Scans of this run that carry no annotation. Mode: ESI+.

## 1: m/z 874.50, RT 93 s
191.0391,168
203.0510,999
219.0263,147
280.0897,160
383.1156,661
449.3568,144
604.5745,120
664.5256,139
666.5240,138
678.5071,159
680.5003,177
682.4899,195
684.4903,170
694.5963,119
778.4456,222
780.4397,496
782.4352,467
784.4359,342
786.4294,127
796.4122,170
798.4136,211
800.4013,210
802.4144,118
830.5893,144
832.5704,148
834.5700,149
859.5244,116
863.5378,164

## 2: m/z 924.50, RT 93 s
191.0385,352
203.0511,999
383.1106,478
548.6142,340
606.5654,280
608.5613,283
722.4853,402
724.4810,256
726.4706,278
780.4385,511
782.4442,690
784.4422,758
786.4348,568
788.4294,392
790.4493,410
794.4236,560
796.4172,820
798.4166,845
800.4137,885
802.4078,393
804.4501,301
808.4371,291
892.5408,326
902.5703,276
904.5615,414
906.5178,369
912.5528,297
917.5383,323

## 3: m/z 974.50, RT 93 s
191.0402,199
203.0526,697
219.0291,149
383.1159,490
606.5606,172
662.5289,199
664.5344,187
666.5217,232
778.4574,514
780.4455,828
782.4464,999
784.4433,775
786.4409,530
788.4260,227
790.4573,162
792.4505,262
794.4214,280
796.4184,504
798.4136,491
800.4048,433
802.4214,212
804.4138,151
954.3149,339
956.3102,579
958.3221,441
960.3156,352
962.3220,376
972.2982,224

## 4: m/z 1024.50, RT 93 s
191.0409,182
203.0515,871
219.0269,251
383.1168,771
666.5247,200
668.5205,163
778.4465,651
780.4451,987
782.4445,999
784.4410,886
786.4415,545
788.4296,192
792.4371,189
794.4156,395
796.4257,480
798.4189,633
800.4107,389
802.4089,232
804.3965,203
840.4077,159
888.5676,188
890.5446,184
892.5329,338
894.5375,214
1012.2907,225
1014.2768,217
1016.2737,217
1018.2719,254

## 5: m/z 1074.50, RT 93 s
191.0382,305
203.0526,788
219.0263,339
383.1181,775
778.4534,368
780.4525,827
782.4401,999
784.4359,850
786.4349,644
792.4556,253
794.4255,284
796.4258,487
798.4125,508
800.4207,550
859.5291,252
890.5593,328
892.5397,324
894.5468,309
896.5274,321
956.3221,431
958.3102,371
974.2911,321
1052.3889,275
1054.4210,262
1060.4197,284
1064.4229,436
1066.4181,389
1068.4120,368

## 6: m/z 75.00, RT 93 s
53.0018,49
54.0331,11
55.0193,36
55.0531,44
56.0494,56
57.0342,10
57.0564,40
58.0277,11
58.0649,333
58.8799,35
59.0590,829
59.8646,35
60.0432,999
61.0389,327
62.0266,19
65.0376,11
66.0354,11
68.0485,18
69.0366,26
70.0642,248
71.0664,18
72.0796,43

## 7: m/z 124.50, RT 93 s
55.0544,75
56.0491,140
57.0568,37
58.0644,738
59.0720,444
60.0444,153
60.0798,94
61.0392,78
68.0489,25
70.0647,999
71.0658,81
72.0810,173
80.9481,79
82.0266,44
83.0604,141
84.0441,207
84.0799,118
85.0780,29
86.0715,41
87.0462,26
90.0547,28
102.0550,32
104.1078,128
114.0668,197
116.0708,137
117.0672,37
118.0858,821
119.0891,128

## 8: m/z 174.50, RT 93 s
57.0322,49
58.0638,107
59.0629,170
60.0791,147
70.0636,270
80.9464,153
82.9431,50
84.0791,251
85.0268,212
90.9746,55
100.0742,80
102.0891,76
103.0375,238
110.0691,101
116.0676,79
118.0843,999
119.0874,82
130.0850,180
143.1155,162
144.1156,42
145.0480,70
157.0947,108
159.0756,45
160.0945,71
162.1107,591
163.0544,66
163.1134,106
171.0749,104

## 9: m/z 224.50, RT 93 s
59.0586,29
61.0382,39
70.0629,49
80.9463,257
82.9436,105
90.9751,128
96.9194,41
104.9903,71
114.0636,36
118.0830,80
129.0666,28
144.0999,709
145.1021,89
149.0224,40
157.0951,29
158.9627,37
160.0337,29
162.0481,28
164.0290,30
177.0588,47
187.0553,48
191.0386,105
203.0504,999
204.0549,301
205.0584,65
205.1567,91
210.1195,39
219.1754,32

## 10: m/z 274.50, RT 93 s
80.9471,714
82.9444,250
90.9761,74
96.9215,78
104.9911,157
116.9916,37
135.0022,89
138.9064,77
140.9017,44
149.0233,272
150.0174,55
154.9695,36
160.0346,166
162.0498,108
164.0311,43
165.0134,121
191.0394,82
196.8670,37
198.8620,52
203.0526,999
204.0555,164
206.8936,36
214.0066,58
216.9219,73
221.0193,86
225.0351,141
232.1017,59
258.1139,49

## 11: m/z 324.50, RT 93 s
80.9470,354
82.9440,130
90.9760,46
96.9217,53
134.0185,46
136.0478,93
138.0529,44
138.9062,116
140.9029,85
150.0136,41
154.9686,38
158.9640,59
160.0342,147
162.0499,101
164.0290,62
172.9820,41
191.0405,254
196.8642,51
198.8632,49
203.0535,999
204.0569,171
206.8959,52
216.9234,113
221.0203,45
232.1036,51
280.0934,62
280.9638,41
301.1426,61

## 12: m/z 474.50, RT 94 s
80.9457,694
82.9430,271
138.9053,240
158.9641,185
160.0344,464
162.0491,306
164.0282,231
191.0410,999
196.8641,714
198.8623,886
200.8583,319
203.0527,858
206.8926,312
208.8904,222
216.9225,777
218.9207,242
220.0649,213
226.9502,255
254.8246,762
256.8191,951
258.8171,490
280.0909,296
280.9650,217
312.7817,422
314.7784,609
316.7743,393
318.9706,201
341.0176,318

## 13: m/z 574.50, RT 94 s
80.9478,281
96.9219,212
160.0342,308
162.0497,264
164.0296,237
191.0398,863
196.8640,516
198.8632,569
200.8591,176
203.0517,304
206.8918,271
207.0145,208
216.9226,422
220.0662,213
232.1031,159
254.8226,674
256.8213,999
258.8179,550
266.8498,170
271.9634,184
280.0935,333
306.9608,160
338.9222,338
342.0632,262
372.7360,343
374.7338,292
376.9404,169
434.6851,154

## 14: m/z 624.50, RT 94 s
80.9472,175
160.0333,168
191.0402,550
196.8659,414
198.8623,401
203.0524,727
216.9226,299
254.8227,782
256.8195,999
258.8175,482
272.7935,171
280.0910,318
312.7790,194
314.7793,319
316.7719,224
338.9209,230
370.7396,201
372.7368,388
374.7340,314
383.1133,194
428.7018,290
430.6952,605
432.6938,736
434.6890,328
488.6514,280
492.6516,192
606.5716,158
610.1745,244

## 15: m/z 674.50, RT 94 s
191.0384,531
196.8628,235
198.8601,188
203.0508,999
216.9197,277
254.8219,510
256.8185,759
258.8159,362
280.0899,290
306.9573,163
312.7807,153
314.7752,349
316.7721,206
370.7370,185
372.7348,445
374.7332,330
383.1138,291
428.6946,147
430.6913,300
432.6864,255
451.8272,144
486.6519,310
488.6515,544
494.8375,226
496.8327,183
542.7852,185
546.6109,145
548.6023,182

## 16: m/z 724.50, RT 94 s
191.0398,252
203.0517,999
216.9219,139
219.0252,134
254.8216,153
256.8195,260
258.8177,130
280.0898,222
314.7777,91
370.7416,128
372.7368,259
374.7343,243
383.1147,244
428.7036,153
430.6990,231
432.6943,202
434.6933,102
488.6556,134
490.6542,113
514.8005,90
544.6237,88
546.6133,275
548.6090,306
550.6124,219
552.6051,130
566.6685,103
714.6767,96
716.6639,108

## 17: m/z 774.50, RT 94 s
203.0517,999
256.8200,246
372.7371,253
383.1172,368
428.6978,279
430.6956,513
432.6943,496
434.6878,256
488.6559,403
490.6516,512
546.6176,221
548.6105,511
550.6082,385
552.6046,238
564.5823,218
604.5700,446
606.5693,681
608.5650,596
610.5640,414
662.5292,321
664.5294,553
666.5268,502
668.5215,342
680.4981,265
682.4977,240
722.4865,307
724.4835,388
726.4833,254

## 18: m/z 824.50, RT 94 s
191.0394,225
203.0518,999
219.0248,193
256.8227,163
372.7375,156
383.1138,480
430.6967,196
432.6957,205
488.6538,233
546.6100,191
548.6092,246
550.6072,222
604.5726,152
606.5652,209
608.5620,159
662.5274,286
664.5270,433
666.5186,365
668.5182,291
722.4816,158
778.4488,280
780.4487,399
782.4390,451
784.4364,370
786.4308,199
800.4091,177
802.4076,227
814.3831,152

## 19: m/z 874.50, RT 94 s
191.0392,241
203.0507,999
219.0243,194
280.0905,169
383.1137,401
490.6536,160
546.6105,186
548.6000,176
564.5787,193
622.5454,157
664.5234,235
678.5016,236
680.4960,317
682.4948,296
684.5013,174
740.4594,161
778.4424,354
780.4491,485
782.4431,628
784.4347,411
796.4123,264
798.4114,368
800.4133,335
802.4090,159
855.5330,161
857.5279,160
859.5265,171
861.5342,262

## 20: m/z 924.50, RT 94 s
191.0392,140
203.0527,999
219.0250,254
280.0918,164
383.1167,806
546.6108,162
548.6104,260
550.6097,246
606.5650,218
608.5609,155
722.4901,167
724.4788,147
728.6743,144
778.4457,191
780.4472,275
782.4343,337
784.4402,504
786.4269,431
790.4622,184
794.4384,251
796.4228,379
798.4202,500
800.4097,350
802.3994,285
902.5737,180
904.5211,162
906.5179,160
910.5502,167

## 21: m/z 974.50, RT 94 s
191.0403,214
203.0527,691
219.0286,177
383.1165,493
548.6129,177
606.5717,200
664.5282,218
666.5274,158
668.5227,155
778.4495,505
780.4457,701
782.4492,999
784.4398,716
786.4363,528
788.4276,271
794.4276,225
796.4310,417
798.4183,556
800.4198,489
802.4209,256
804.4165,189
865.5219,170
954.3246,216
956.3243,405
958.3241,532
960.3115,340
962.3101,163
972.2941,261

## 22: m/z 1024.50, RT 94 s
191.0412,209
203.0532,955
219.0269,219
280.0953,180
383.1181,952
384.1224,160
664.5252,149
778.4435,539
780.4453,791
782.4415,999
784.4396,783
786.4371,524
788.4344,297
794.4316,302
796.4157,454
798.4179,535
800.4180,454
802.4113,286
840.4160,168
890.5449,178
892.5377,226
894.5448,161
908.5045,170
1004.6088,173
1012.2784,163
1014.2817,163
1016.2852,292
1018.2589,313

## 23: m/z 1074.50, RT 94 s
191.0389,266
203.0513,999
219.0266,387
383.1153,832
778.4572,486
780.4451,808
782.4434,904
784.4390,845
786.4297,485
794.4232,293
796.4329,420
798.4154,472
800.4042,353
802.4151,294
859.5408,232
890.5395,420
892.5466,347
894.5284,298
904.5289,222
950.4752,222
954.3257,232
956.3054,437
958.3112,262
962.2955,280
1053.4075,359
1057.4098,236
1066.4092,389
1070.4106,314

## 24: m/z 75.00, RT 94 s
53.0029,44
53.0391,10
55.0560,51
56.0504,67
57.0574,59
58.0649,261
59.0597,884
59.8622,22
60.0161,17
60.0444,999
61.0403,380
62.0461,19
65.0378,19
68.0490,23
69.0405,30
70.0314,12
70.0653,268
71.0692,26
72.0808,30

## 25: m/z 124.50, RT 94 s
55.0535,109
56.0489,121
57.0559,36
58.0640,699
59.0711,385
60.0437,152
60.0798,73
61.0387,83
66.0333,26
68.0492,29
70.0639,999
71.0658,93
72.0800,173
80.9468,68
82.0255,48
83.0584,93
84.0428,183
84.0800,118
85.0773,27
86.0700,33
102.0542,25
104.1049,97
114.0650,187
115.0669,29
116.0697,129
117.0676,35
118.0851,715
119.0883,93

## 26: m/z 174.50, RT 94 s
57.0335,60
58.0650,113
59.0645,176
60.0812,140
70.0652,276
80.9477,146
82.9444,56
84.0444,106
84.0807,153
85.0289,211
90.9761,43
100.0761,86
102.0918,91
103.0394,185
110.0717,87
116.0705,65
118.0861,999
119.0887,66
130.0871,164
143.1179,190
145.0481,73
157.0970,126
158.0958,42
160.0968,67
162.0531,48
162.1120,626
163.1164,94
171.0770,76

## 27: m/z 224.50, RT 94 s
61.0397,43
70.0651,57
80.9474,223
82.9449,103
90.9760,119
96.9208,47
104.9923,56
114.0665,47
118.0871,83
127.1229,44
142.0868,35
144.1023,822
145.1048,93
149.0238,36
157.0970,44
160.0356,37
162.0504,44
187.0577,56
191.0411,138
203.0518,999
204.0556,276
205.0576,68
205.1596,88
210.1212,31
215.0171,33
219.0275,30
219.1739,31
220.1816,38

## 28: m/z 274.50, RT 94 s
80.9478,670
82.9450,198
90.9765,89
96.9220,61
104.9917,157
135.0028,82
138.0524,44
138.9063,61
140.9038,44
149.0236,346
150.0235,53
160.0353,139
162.0510,148
164.0293,46
165.0138,139
191.0415,60
196.8644,53
198.8629,52
203.0536,999
204.0578,132
205.0622,59
208.8917,40
214.0088,40
216.9234,59
221.0189,49
225.0365,148
232.1057,54
258.1111,57

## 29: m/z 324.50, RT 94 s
80.9462,354
82.9438,127
90.9754,60
96.9194,57
134.0181,41
136.0472,102
138.9051,114
140.9020,74
154.9675,48
158.9607,45
160.0328,141
162.0485,100
164.0277,46
164.9216,42
172.9780,41
191.0394,271
196.8646,62
198.8613,53
203.0512,999
204.0553,156
206.8939,46
216.9219,108
219.0282,44
220.0662,40
221.0208,41
232.1034,41
280.0891,54
280.9591,48

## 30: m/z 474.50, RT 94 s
80.9466,621
82.9445,270
160.0353,356
162.0494,371
164.0286,259
191.0410,994
196.8650,635
198.8622,867
200.8593,248
203.0522,999
206.8942,386
216.9224,767
218.9192,351
226.9502,330
254.8251,722
256.8215,934
258.8179,548
280.0901,297
280.9613,252
312.7838,597
314.7793,876
316.7762,613
318.7742,234
318.9701,282
338.9216,252
341.0143,339
342.0643,284
445.1208,238

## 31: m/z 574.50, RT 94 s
80.9482,215
160.0350,241
162.0494,182
191.0406,617
196.8653,482
198.8617,493
200.8588,182
203.0531,368
206.8948,230
207.0162,164
216.9240,359
254.8243,692
256.8209,999
258.8166,579
271.9663,195
280.0934,335
337.9127,174
338.9224,381
342.0676,193
370.7384,280
372.7379,619
374.7346,494
376.7293,312
382.7671,170
388.7142,160
432.6947,160
446.6729,161
514.7974,160

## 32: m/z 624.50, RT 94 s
80.9459,154
191.0399,566
196.8644,378
198.8621,371
203.0525,928
216.9215,308
254.8238,686
256.8195,999
258.8175,484
280.0916,290
314.7788,298
316.7751,192
338.9218,186
372.7357,321
374.7382,186
383.1157,243
396.8801,172
428.7005,280
430.6957,656
432.6927,680
434.6893,356
434.8868,158
436.6853,156
446.6706,190
448.6709,160
488.6552,245
606.5712,160
610.1856,233

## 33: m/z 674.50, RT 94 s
191.0403,387
196.8643,175
198.8626,214
203.0522,999
216.9211,185
220.0630,140
254.8247,436
256.8197,612
258.8174,480
280.0931,218
306.9572,148
312.7831,206
314.7777,276
316.7750,202
370.7399,191
372.7389,312
374.7317,320
383.1163,279
430.6964,235
432.6935,200
456.8365,147
486.6617,311
488.6568,491
490.6559,487
492.6525,363
492.8480,187
494.6537,142
494.8447,163

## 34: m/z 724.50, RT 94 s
191.0393,336
203.0511,999
204.0549,93
216.9222,147
219.0242,172
254.8232,269
256.8191,217
258.8179,143
280.0910,176
306.9606,103
314.7773,131
370.7399,109
372.7357,269
374.7321,196
383.1166,341
428.7008,94
430.6947,247
432.6936,228
434.6917,125
490.6552,93
530.7828,108
546.6125,280
548.6078,276
550.6065,197
552.6069,94
554.7734,96
604.5820,90
608.5669,93

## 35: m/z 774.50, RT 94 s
203.0529,999
256.8212,324
372.7393,357
383.1173,526
428.7005,281
430.6977,573
432.6951,604
434.6905,339
488.6552,545
490.6545,617
546.6129,454
548.6129,659
550.6110,456
552.6094,257
564.5880,253
604.5746,437
606.5695,705
608.5703,539
610.5629,386
622.5391,288
662.5317,364
664.5311,553
666.5247,523
668.5196,359
680.5024,279
722.4825,344
724.4837,268
726.4780,265

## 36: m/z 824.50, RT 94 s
191.0399,170
203.0518,999
219.0263,190
256.8216,134
383.1148,414
430.6932,193
432.6920,178
488.6542,194
490.6531,240
546.6121,196
548.6119,306
550.6066,207
604.5679,152
606.5662,208
608.5625,138
662.5271,281
664.5302,404
666.5255,394
668.5193,241
722.4829,137
724.4874,190
778.4443,202
780.4480,444
782.4455,448
784.4384,324
800.4163,200
802.4205,275
814.4086,144

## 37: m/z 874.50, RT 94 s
191.0413,296
203.0532,817
219.0271,224
280.0947,220
383.1204,584
664.5354,294
666.5206,294
680.5083,276
682.5035,228
684.4944,230
778.4553,488
780.4545,695
782.4490,999
784.4400,774
794.4279,301
796.4305,426
798.4219,522
800.4230,504
834.5864,211
852.5422,242
853.5362,252
855.5588,247
857.5415,268
859.5363,237
861.5265,286
863.5162,317
864.5707,204
865.5363,259

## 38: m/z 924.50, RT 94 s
203.0509,999
219.0251,186
383.1166,676
488.6530,135
490.6511,150
546.6161,176
548.6010,197
550.6107,210
606.5715,141
608.5587,140
722.4910,166
724.4816,163
726.4852,161
778.4512,193
780.4468,223
782.4347,307
784.4418,368
786.4373,280
790.6146,117
792.4588,156
794.4187,204
796.4157,350
798.4191,367
800.4196,269
802.4108,155
804.4205,120
906.5185,174
917.6309,116

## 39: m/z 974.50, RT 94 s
203.0522,999
219.0258,218
383.1149,840
384.1198,183
606.5767,186
664.5255,260
666.5258,155
778.4469,477
780.4466,792
782.4412,853
784.4437,780
786.4357,509
788.4368,214
794.4286,288
796.4216,476
798.4140,581
800.4192,418
802.4119,360
804.4202,169
812.3970,214
863.5536,188
954.3223,252
956.3115,383
958.3012,426
960.3167,220
962.3071,177
964.5674,152
972.2944,260

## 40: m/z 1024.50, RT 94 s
191.0381,123
203.0511,684
219.0247,192
383.1159,607
664.5297,189
666.5215,138
778.4468,475
780.4426,999
782.4406,900
784.4404,726
786.4399,400
788.4460,148
794.4234,200
796.4212,439
798.4165,528
800.4122,515
802.4055,214
857.5539,156
861.5375,125
863.5258,137
890.5314,137
892.5468,181
894.5365,155
976.3176,143
1012.3007,138
1014.2866,152
1016.2718,220
1018.2602,218

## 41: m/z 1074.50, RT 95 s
203.0513,999
219.0248,310
383.1144,853
776.4416,269
778.4505,369
780.4448,890
782.4368,916
784.4333,715
786.4446,533
794.4376,264
796.4109,333
798.4078,445
800.4124,347
802.4114,295
859.5255,265
890.5425,256
892.5300,398
954.3320,274
956.3019,327
958.3160,494
1014.2949,268
1058.3959,264
1060.4183,279
1064.4141,355
1066.4072,441
1068.4351,260
1070.3969,301
1072.2164,351

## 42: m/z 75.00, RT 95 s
53.0009,45
55.0535,49
56.0491,48
57.0547,54
58.0643,268
58.8768,11
59.0589,747
59.8575,12
60.0431,999
61.0392,383
62.0437,11
69.0408,19
70.0636,228
71.0670,13
72.0794,63

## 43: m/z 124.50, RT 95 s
55.0530,87
56.0485,120
57.0546,38
58.0639,670
59.0705,362
60.0432,164
60.0791,52
61.0386,78
70.0636,999
71.0666,71
72.0798,196
80.9461,72
82.0249,55
83.0588,130
84.0429,176
84.0794,88
85.0278,29
85.0770,25
86.0686,39
87.0415,35
90.0536,28
102.0541,30
104.1054,92
114.0641,211
116.0688,149
117.0665,36
118.0841,748
119.0867,112

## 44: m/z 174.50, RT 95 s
56.0491,48
57.0341,54
58.0648,109
59.0631,139
60.0809,150
70.0655,280
80.9477,180
82.9447,62
84.0451,70
84.0808,136
85.0288,300
90.9766,52
100.0759,92
102.0927,119
103.0402,206
110.0722,83
116.0704,73
118.0865,999
119.0893,92
130.0865,167
143.1180,179
145.0493,66
157.0961,156
160.0972,77
162.1119,635
163.0565,46
163.1149,128
171.0763,104

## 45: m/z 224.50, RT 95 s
61.0399,36
70.0654,53
80.9478,197
82.9452,91
84.0816,33
90.9762,100
96.9234,30
104.9922,45
114.0677,55
118.0865,80
132.9872,31
144.1030,843
145.1053,94
149.0248,28
157.0959,44
158.9651,31
160.0350,44
162.0499,54
177.0616,24
187.0581,60
188.1035,31
191.0405,92
203.0531,999
204.0568,249
205.0596,87
205.1594,76
215.0157,39
220.0681,25

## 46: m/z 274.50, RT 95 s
80.9475,714
82.9449,240
90.9763,92
96.9219,95
104.9923,177
135.0025,92
138.9058,98
140.9054,50
144.1020,52
149.0239,369
150.0185,87
154.9692,71
158.9626,52
160.0349,164
162.0505,188
164.0290,71
165.0150,131
191.0409,87
196.8667,54
198.8628,56
203.0536,999
204.0557,180
214.0066,67
216.9238,86
221.0215,79
225.0362,169
232.1043,69
258.1117,77

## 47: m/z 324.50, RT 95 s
80.9460,331
82.9434,137
90.9757,65
96.9195,48
134.0173,48
136.0466,91
138.0506,53
138.9036,110
140.9021,83
154.9664,54
158.9625,60
160.0326,144
162.0482,142
164.0263,66
164.9197,38
169.0581,51
172.9789,47
191.0393,228
196.8627,56
198.8604,59
203.0512,999
204.0555,106
206.8926,45
216.9204,115
218.9175,51
219.0246,39
220.0679,43
280.0888,54

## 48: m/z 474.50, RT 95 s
80.9471,526
82.9439,200
138.9044,177
160.0329,361
162.0495,346
164.0280,208
191.0404,744
196.8651,662
198.8621,570
200.8581,209
203.0519,999
206.8923,241
216.9226,580
218.9192,199
220.0666,178
226.9533,225
254.8239,617
256.8217,739
258.8181,384
280.0908,206
280.9612,214
306.9613,203
312.7841,478
314.7805,645
316.7769,421
338.9214,222
341.0151,282
342.0665,193

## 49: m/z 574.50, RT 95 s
80.9461,197
160.0340,200
162.0477,183
191.0388,344
196.8644,437
198.8598,530
200.8586,192
203.0517,368
206.8916,213
216.9218,313
254.8244,567
256.8195,999
258.8173,601
272.7926,157
280.0894,295
335.9082,190
337.9149,138
338.9167,241
342.0613,203
370.7425,241
372.7352,651
374.7323,533
376.7305,266
376.9287,148
378.9243,152
382.7662,209
392.7938,207
434.6887,170

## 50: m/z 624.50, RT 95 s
160.0338,207
162.0500,182
191.0408,590
196.8640,372
198.8622,360
203.0529,640
216.9221,253
254.8236,737
256.8211,999
258.8185,604
272.7939,178
280.0917,295
314.7789,357
338.9207,217
372.7360,479
374.7355,339
383.1154,172
396.8849,190
398.8787,177
428.6980,306
430.6969,688
432.6936,803
434.6907,418
448.6656,180
488.6582,223
490.6507,307
492.6505,181
610.1875,283

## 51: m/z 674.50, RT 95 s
191.0406,668
196.8641,232
198.8619,270
203.0519,999
216.9221,272
254.8250,445
256.8203,957
258.8193,472
272.7971,165
280.0901,301
306.9606,230
312.7804,227
314.7755,347
316.7771,206
342.0640,215
364.9227,161
370.7412,202
372.7372,480
374.7349,403
382.7621,157
383.1148,186
428.7024,157
430.6947,342
432.6965,302
434.6849,187
488.6521,432
492.6518,334
548.6194,173

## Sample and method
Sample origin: Homo sapiens
Mass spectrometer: TripleTOF 5600+
This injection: clinical group: NASH with hepatocellular carcinoma; method: SWATH positive mode; material: serum
Project: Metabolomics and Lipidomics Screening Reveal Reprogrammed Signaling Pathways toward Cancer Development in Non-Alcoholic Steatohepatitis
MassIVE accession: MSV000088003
